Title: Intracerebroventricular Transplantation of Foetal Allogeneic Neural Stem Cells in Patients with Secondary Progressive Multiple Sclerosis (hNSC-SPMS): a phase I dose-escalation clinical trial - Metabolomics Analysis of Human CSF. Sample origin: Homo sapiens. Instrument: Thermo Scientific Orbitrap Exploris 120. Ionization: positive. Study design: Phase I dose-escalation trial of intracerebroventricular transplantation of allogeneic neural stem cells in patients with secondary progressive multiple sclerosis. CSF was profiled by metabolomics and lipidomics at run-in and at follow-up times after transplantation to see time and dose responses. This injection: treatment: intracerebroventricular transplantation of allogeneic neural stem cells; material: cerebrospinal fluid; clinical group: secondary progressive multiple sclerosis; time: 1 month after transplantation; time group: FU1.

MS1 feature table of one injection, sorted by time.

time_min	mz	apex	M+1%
2.63	424.272	9.4e4	-
2.63	624.848	7.2e4	-
2.63	500.906	4.3e4	-
2.63	651.104	1.7e5	-
2.63	657.112	1.6e5	-
2.63	447.100	1.2e5	-
2.63	658.112	1.1e5	-
2.63	521.118	1.1e5	-
2.63	706.173	1.1e5	-
2.63	356.069	1.0e5	-
2.63	572.150	8.2e4	37
2.63	629.099	5.4e4	-
2.63	205.195	4.5e4	-
2.64	711.128	6.4e5	49
2.64	355.070	6.0e5	-
2.64	373.081	1.7e5	-
2.64	705.212	1.4e5	-
2.64	652.104	1.3e5	-
2.64	100.076	7.2e4	-
2.64	616.145	5.2e4	-
2.64	645.093	4.8e4	-
2.64	653.124	4.3e4	-
2.64	87.092	4.9e5	-
2.64	83.061	3.2e5	-
2.64	600.469	1.8e5	45
2.64	89.507	1.7e5	-
2.64	101.071	1.7e5	-
2.64	158.096	9.6e4	-
2.64	101.108	6.8e4	-
2.64	127.087	5.9e4	-
2.64	165.113	5.2e4	-
2.64	599.088	4.1e4	-
2.65	605.424	3.7e5	33
2.65	783.167	3.5e5	59
2.65	423.308	2.1e5	-
2.65	145.979	1.6e5	-
2.65	639.107	1.0e5	35
2.65	110.522	5.6e4	-
2.65	112.112	4.5e4	-
2.65	561.398	7.0e5	36
2.65	727.275	5.7e5	43
2.65	700.315	4.1e5	42
2.65	556.442	4.1e5	31
2.65	713.107	3.1e5	35
2.65	682.364	2.1e5	43
2.65	795.263	1.9e5	-
2.65	554.176	1.8e5	53
2.65	710.395	1.4e5	-
2.65	863.250	1.3e5	-
2.65	632.154	1.2e5	-
2.65	656.227	1.0e5	63
2.65	778.212	8.9e4	73
2.65	680.348	7.2e4	-
2.65	611.169	6.1e4	-
2.65	701.138	5.6e4	-
2.65	758.570	4.5e4	-
2.65	655.132	4.5e4	-
2.65	730.245	4.4e4	-
2.65	579.106	3.8e4	-
2.65	513.419	1.9e5	-
2.65	649.124	1.9e5	54
2.65	593.158	9.8e4	-
2.65	929.250	4.6e4	-
2.65	612.168	4.0e4	-
2.66	147.984	4.5e5	-
2.66	154.990	9.3e4	-
2.66	693.476	7.9e4	-
2.66	166.097	4.4e4	-
2.66	361.222	4.3e4	-
2.66	669.175	3.8e4	-
2.66	931.205	5.0e5	79
2.66	340.357	3.5e5	28
2.66	926.250	1.3e5	74
2.66	725.142	5.0e4	-
2.67	512.416	6.2e5	-
2.67	468.390	5.3e5	30
2.67	651.104	4.3e5	41
2.67	613.148	3.9e5	57
2.67	657.112	2.8e5	45
2.67	658.206	2.0e5	58
2.67	763.181	7.3e4	-
2.67	725.099	5.3e4	-
2.67	435.203	7.7e4	-
2.67	764.179	7.1e4	38
2.68	88.112	6.6e4	-
2.68	80.050	6.3e5	5
2.68	713.107	4.3e5	68
2.68	548.301	3.7e5	26
2.68	424.363	3.0e5	29
2.68	531.274	2.4e5	35
2.68	918.154	2.1e5	78
2.68	380.337	1.8e5	22
2.68	767.136	1.5e5	62
2.68	605.424	1.5e5	-
2.68	708.151	1.5e5	-
2.68	576.332	1.5e5	47
2.68	914.196	1.4e5	49
2.68	762.181	1.1e5	-
2.69	427.303	5.6e5	22
2.69	540.124	1.1e5	-
2.69	569.230	9.0e4	-
2.69	788.617	8.0e4	-
2.69	745.154	7.7e4	75
2.69	391.177	5.1e4	-
2.69	710.149	4.9e4	-
2.69	223.988	4.3e4	-
2.69	763.084	5.6e5	64
2.69	545.080	5.3e5	42
2.69	655.104	1.7e5	48
2.69	690.141	1.6e5	45
2.69	329.160	9.1e4	-
2.70	366.373	2.7e5	28
2.70	561.111	1.7e5	38
2.70	691.314	1.1e5	-
2.70	785.066	1.0e5	-
2.70	717.078	9.3e4	-
2.70	622.078	7.8e4	-
2.70	623.075	6.3e4	35
2.70	936.165	4.0e4	92
2.70	935.164	3.9e4	-
2.70	556.156	3.9e4	-
2.70	135.003	4.5e5	-
2.70	427.246	4.3e5	24
2.70	835.124	2.5e5	76
2.70	118.086	2.1e5	-
2.70	171.943	2.0e5	-
2.70	773.074	1.8e5	-
2.70	774.074	1.6e5	61
2.70	397.293	1.4e5	-
2.70	338.127	9.8e4	-
2.70	314.113	9.6e4	-
2.70	789.118	5.8e4	61
2.70	91.980	5.1e4	-
2.70	857.105	5.1e4	57
2.70	335.096	5.0e4	-
2.70	283.048	5.0e4	-
2.70	336.130	7.0e5	-
2.70	313.114	6.5e5	-
2.70	341.266	5.6e5	19
2.70	281.051	2.8e5	-
2.70	322.078	2.6e5	-
2.70	316.092	1.7e5	-
2.70	499.128	1.4e5	24
2.70	300.061	1.4e5	-
2.70	337.129	1.1e5	-
2.70	264.090	7.7e4	-
2.70	338.109	7.0e4	-
2.70	115.073	5.3e4	-
2.70	110.522	4.5e4	-
2.70	323.077	4.5e4	-
2.71	355.070	3.3e5	-
2.71	83.060	2.7e5	-
2.71	917.153	2.6e5	-
2.71	373.081	8.1e4	-
2.71	282.050	5.1e4	-
2.71	570.171	4.6e5	42
2.71	124.087	3.9e5	-
2.71	912.198	2.1e5	78
2.71	521.118	1.7e5	33
2.71	468.390	1.4e5	24
2.71	920.152	9.2e4	67
2.71	723.144	7.1e4	-
2.71	523.098	6.5e4	50
2.72	505.087	2.0e5	32
2.72	105.043	7.3e4	-
2.72	776.233	4.8e4	-
2.72	598.203	4.2e4	-
2.73	403.128	3.2e5	-
2.73	372.100	2.8e5	-
2.73	655.104	2.4e5	53
2.73	690.141	2.2e5	59
2.73	373.098	2.1e5	19
2.73	355.282	1.8e5	19
2.73	420.154	1.8e5	-
2.73	424.364	1.4e5	-
2.73	695.097	1.4e5	57
2.73	785.066	1.1e5	-
2.73	717.079	8.8e4	-
2.73	213.142	7.3e4	-
2.73	812.618	5.8e4	-
2.73	405.124	5.6e4	-
2.73	616.122	5.1e4	-
2.73	613.148	4.9e4	-
2.73	673.115	4.8e4	-
2.73	916.195	4.2e4	-
2.73	719.078	3.8e4	-
2.73	247.167	3.7e5	-
2.73	380.337	1.9e5	22
2.73	363.311	5.5e4	-
2.73	311.256	4.3e4	-
2.73	777.233	3.9e4	65
2.74	597.202	7.9e4	-
2.74	632.118	3.8e4	-
2.74	397.293	1.5e5	-
2.74	174.128	1.4e5	-
2.74	603.158	4.0e4	-
2.75	621.078	1.8e5	-
2.75	336.311	1.3e5	-
2.75	319.284	6.8e4	-
2.75	124.087	3.7e5	-
2.75	495.291	1.2e5	25
2.75	387.311	9.5e4	-
2.75	422.348	5.8e4	-
2.75	842.156	5.3e4	-
2.75	845.113	2.2e5	63
2.75	840.158	1.1e5	-
2.75	507.095	7.7e4	-
2.75	848.111	5.6e4	-
2.76	707.492	4.5e4	-
2.76	113.071	4.5e5	-
2.76	83.061	3.1e5	-
2.76	101.071	1.1e5	-
2.76	125.071	6.4e4	-
2.77	540.890	3.3e5	8
2.77	785.147	2.9e5	66
2.77	663.466	1.7e5	34
2.77	847.112	1.4e5	-
2.77	782.189	1.2e5	-
2.77	658.510	8.3e4	-
2.77	841.158	7.5e4	-
2.77	649.146	5.1e4	-
2.77	780.191	4.7e4	-
2.77	726.143	4.1e4	-
2.77	558.857	4.0e4	-
2.77	297.240	6.7e5	17
2.77	880.262	8.6e4	72
2.77	636.148	4.9e4	-
2.78	103.956	3.5e5	-
2.78	873.157	6.2e4	74
2.78	689.065	5.5e4	36
2.78	472.902	2.3e5	-
2.78	871.181	2.1e5	87
2.78	427.246	2.0e5	20
2.78	614.484	1.7e5	31
2.78	878.284	6.8e4	61
2.78	874.182	6.5e4	64
2.78	109.023	4.6e4	-
2.79	703.214	2.5e5	-
2.79	447.185	1.3e5	-
2.79	716.230	1.2e5	57
2.79	799.162	9.6e4	78
2.79	794.207	4.3e4	73
2.79	570.458	2.1e5	33
2.79	817.193	1.8e5	71
2.79	721.185	1.7e5	57
2.79	170.096	1.0e5	-
2.79	540.124	3.4e5	47
2.79	523.098	3.1e5	34
2.79	469.314	3.1e5	30
2.79	629.098	2.7e5	38
2.79	565.082	2.5e5	36
2.79	583.093	1.7e5	-
2.79	561.112	9.4e4	45
2.79	651.080	5.6e4	54
2.80	613.067	1.4e5	47
2.80	697.075	9.7e4	63
2.80	555.097	5.9e4	-
2.80	619.440	2.8e5	39
2.80	474.940	1.0e5	-
2.80	809.587	1.0e5	-
2.80	810.599	9.2e4	53
2.80	926.173	6.6e4	79
2.80	834.599	6.6e4	-
2.80	780.552	5.4e4	52
2.80	833.652	4.7e4	-
2.80	948.157	4.5e4	38
2.81	216.923	6.2e5	-
2.81	391.091	5.2e5	28
2.81	270.978	4.2e5	-
2.81	73.047	2.2e5	-
2.81	352.898	1.9e5	-
2.81	420.885	1.9e5	-
2.81	359.029	1.5e5	-
2.81	171.943	1.4e5	-
2.81	80.948	1.2e5	-
2.81	535.171	1.1e5	-
2.81	242.926	1.0e5	-
2.81	406.953	9.8e4	-
2.81	173.941	9.0e4	-
2.81	414.107	7.1e4	-
2.81	284.910	6.7e4	-
2.81	120.987	5.8e4	-
2.81	338.965	5.7e4	-
2.81	326.967	5.7e4	-
2.81	132.987	5.5e4	-
2.81	268.962	4.8e4	-
2.81	175.034	4.5e4	-
2.81	947.155	4.0e4	-
2.81	401.075	6.1e5	22
2.81	135.003	5.9e5	-
2.81	429.089	5.9e5	27
2.81	415.037	5.2e5	29
2.81	113.071	4.4e5	-
2.81	473.115	4.3e5	29
2.81	467.124	3.9e5	20
2.81	124.087	3.7e5	-
2.81	83.060	2.7e5	-
2.81	447.100	2.4e5	28
2.81	87.092	2.1e5	-
2.81	553.100	2.1e5	34
2.81	218.920	2.0e5	-
2.81	382.045	1.1e5	-
2.81	354.895	6.9e4	-
2.81	503.162	6.8e4	-
2.81	132.003	6.4e4	-
2.81	141.959	6.4e4	-
2.81	82.945	6.0e4	-
2.81	811.669	5.7e4	-
2.81	256.962	5.7e4	-
2.81	147.064	5.1e4	-
2.81	493.203	4.8e4	-
2.81	107.967	4.7e4	-
2.81	162.907	4.5e4	-
2.81	341.018	4.4e4	-
2.82	877.189	3.0e5	81
2.82	312.326	1.5e5	-
2.82	383.204	7.3e4	-
2.82	813.685	7.2e4	-
2.82	373.081	6.9e4	-
2.82	925.171	6.8e4	-
2.82	136.048	6.8e4	-
2.82	304.300	6.3e4	-
2.82	725.144	5.2e4	53
2.82	812.672	5.0e4	-
2.82	300.055	5.0e4	-
2.82	243.942	4.9e4	-
2.82	924.196	4.7e4	-
2.82	789.620	4.2e4	-
2.82	881.188	4.1e4	-
2.82	763.084	2.7e5	54
2.82	711.128	1.8e5	53
2.82	695.097	6.6e4	-
2.83	85.076	3.1e5	-
2.83	526.432	2.4e5	27
2.83	635.130	2.1e5	42
2.83	505.087	1.4e5	40
2.83	570.458	1.1e5	-
2.83	483.409	9.7e4	-
2.83	322.319	5.1e4	-
2.83	696.097	4.9e4	63
2.83	785.147	3.5e5	-
2.83	713.107	1.0e5	58
2.83	788.145	9.7e4	61
2.83	341.352	7.6e4	-
2.83	451.340	6.2e4	-
2.83	709.148	6.0e4	44
2.83	437.194	5.7e4	-
2.83	863.181	4.3e4	-
2.83	110.522	3.8e4	-
2.84	360.324	2.9e5	23
2.84	140.068	2.9e5	-
2.84	239.237	1.4e5	-
2.84	553.390	1.1e5	35
2.84	697.659	7.0e4	-
2.84	254.645	6.7e4	-
2.84	841.061	6.1e4	58
2.84	703.867	5.1e4	-
2.84	353.266	1.4e5	-
2.84	234.132	1.2e5	28
2.84	278.211	9.1e4	-
2.84	624.848	7.6e4	-
2.84	840.182	4.8e4	-
2.84	828.810	4.3e4	-
2.84	271.227	4.1e4	-
2.84	188.000	3.8e4	-
2.84	575.126	4.3e4	-
2.85	425.287	5.4e5	22
2.85	721.185	4.3e5	62
2.85	482.405	3.9e5	-
2.85	716.230	3.5e5	55
2.85	786.148	2.4e5	71
2.85	321.315	2.4e5	-
2.85	675.676	2.0e5	49
2.85	704.212	1.2e5	-
2.85	768.118	1.1e5	60
2.85	906.080	1.1e5	86
2.85	445.341	1.0e5	-
2.85	651.126	9.9e4	-
2.85	637.128	9.3e4	-
2.85	874.180	7.1e4	-
2.85	729.122	6.8e4	-
2.85	420.332	4.9e4	-
2.85	394.353	3.6e5	-
2.85	438.379	3.5e5	35
2.85	878.284	2.0e5	-
2.85	103.956	2.0e5	-
2.85	879.284	1.9e5	67
2.85	350.327	1.5e5	-
2.85	105.954	1.2e5	-
2.85	862.204	1.1e5	-
2.85	145.979	6.5e4	-
2.85	171.149	5.9e4	-
2.85	594.159	5.9e4	-
2.85	820.212	4.1e4	-
2.86	876.268	1.4e5	-
2.86	247.167	3.6e5	-
2.86	727.123	1.8e5	-
2.87	298.082	6.4e5	-
2.87	315.093	5.8e5	-
2.87	308.026	5.2e5	-
